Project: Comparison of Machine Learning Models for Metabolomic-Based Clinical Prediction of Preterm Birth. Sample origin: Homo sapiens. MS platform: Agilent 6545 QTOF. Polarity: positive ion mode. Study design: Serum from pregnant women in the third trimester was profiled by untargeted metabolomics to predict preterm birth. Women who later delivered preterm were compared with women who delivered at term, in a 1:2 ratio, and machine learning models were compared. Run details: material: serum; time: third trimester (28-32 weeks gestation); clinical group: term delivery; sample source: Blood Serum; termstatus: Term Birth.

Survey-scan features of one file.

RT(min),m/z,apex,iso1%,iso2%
7.35,337.198,9.9e2,-,-
7.35,156.578,9.2e2,-,-
7.35,165.127,7.6e2,-,-
7.35,329.194,7.1e2,-,-
7.35,183.138,6.4e2,-,-
7.36,239.127,3.6e3,-,-
7.36,163.075,3.3e3,11,-
7.36,249.109,2.5e3,15,-
7.36,275.123,1.4e3,-,-
7.36,277.138,4.0e3,14,-
7.36,125.986,3.7e3,-,-
7.36,271.049,2.3e3,-,-
7.36,390.249,1.7e3,30,-
7.36,105.033,1.2e3,-,-
7.36,177.006,6.6e2,-,-
7.36,191.105,6.5e2,-,-
7.37,158.962,3.3e3,-,-
7.37,169.053,2.8e3,-,-
7.37,243.055,2.1e3,-,-
7.37,84.960,2.0e3,-,-
7.37,90.976,1.8e3,-,-
7.37,355.210,1.8e3,19,-
7.37,323.079,1.5e3,-,-
7.37,159.554,1.5e3,-,-
7.37,391.207,1.4e3,-,-
7.37,463.189,1.2e3,-,-
7.37,259.129,9.6e2,-,-
7.37,175.071,9.2e2,-,-
7.37,214.917,8.5e2,-,-
7.37,271.090,7.1e2,-,-
7.37,210.079,3.2e3,10,-
7.37,220.934,1.5e3,-,-
7.37,206.088,1.2e3,-,-
7.37,288.921,1.2e3,-,-
7.37,340.178,1.2e3,-,-
7.37,215.059,1.2e3,-,-
7.37,199.180,1.2e3,-,-
7.37,226.052,1.2e3,-,-
7.37,305.027,1.1e3,-,-
7.37,256.085,9.6e2,-,-
7.37,299.151,8.6e2,-,-
7.37,237.040,8.2e2,-,-
7.38,90.507,2.7e3,-,-
7.38,216.097,2.0e3,17,-
7.38,263.161,1.5e3,17,-
7.38,69.994,1.4e3,-,-
7.38,91.504,1.2e3,-,-
7.38,221.161,9.1e2,-,-
7.38,231.097,7.9e2,-,-
7.39,233.113,1.6e3,-,-
7.39,400.170,6.3e2,-,-
7.39,311.181,2.3e3,19,-
7.39,337.161,2.3e3,15,-
7.39,158.153,9.3e2,-,-
7.39,205.143,7.7e2,-,-
7.40,402.168,1.8e3,29,-
7.40,309.128,4.3e3,15,-
7.40,387.204,1.5e3,25,-
7.40,296.255,8.0e2,-,-
7.40,237.109,7.5e2,-,-
7.40,112.990,7.4e2,-,-
7.41,150.072,3.4e3,-,-
7.41,170.083,2.4e3,23,-
7.41,605.355,1.2e3,31,-
7.41,307.099,1.1e3,-,-
7.41,231.125,6.7e2,-,-
7.41,563.245,6.2e2,-,-
7.41,315.163,9.9e2,-,-
7.42,57.069,2.0e3,-,-
7.42,191.996,8.7e2,-,-
7.42,230.248,8.3e2,-,-
7.42,371.097,3.2e3,-,-
7.42,367.172,2.0e3,20,-
7.42,512.202,1.4e3,-,-
7.42,325.092,1.4e3,-,-
7.42,357.192,1.3e3,33,-
7.42,482.739,1.2e3,-,-
7.42,140.068,8.9e2,-,-
7.42,511.232,8.3e2,-,-
7.42,277.921,6.6e2,-,-
7.43,230.143,3.5e3,32,-
7.43,388.087,2.8e3,-,-
7.43,188.000,2.5e3,-,-
7.43,183.069,1.7e3,-,-
7.43,475.256,1.6e3,22,-
7.43,223.048,1.1e3,-,-
7.43,259.136,8.7e2,-,-
7.43,606.238,8.7e2,-,-
7.43,456.075,7.5e2,-,-
7.43,179.070,6.4e2,-,-
7.43,349.204,4.8e3,34,-
7.43,481.274,4.1e3,21,-
7.43,107.966,3.8e3,-,-
7.43,248.117,2.6e3,26,-
7.43,355.194,2.2e3,33,-
7.43,349.156,2.0e3,19,-
7.43,365.124,1.6e3,19,44
7.43,109.101,1.5e3,-,-
7.43,257.106,1.4e3,-,-
7.43,373.663,1.4e3,55,-
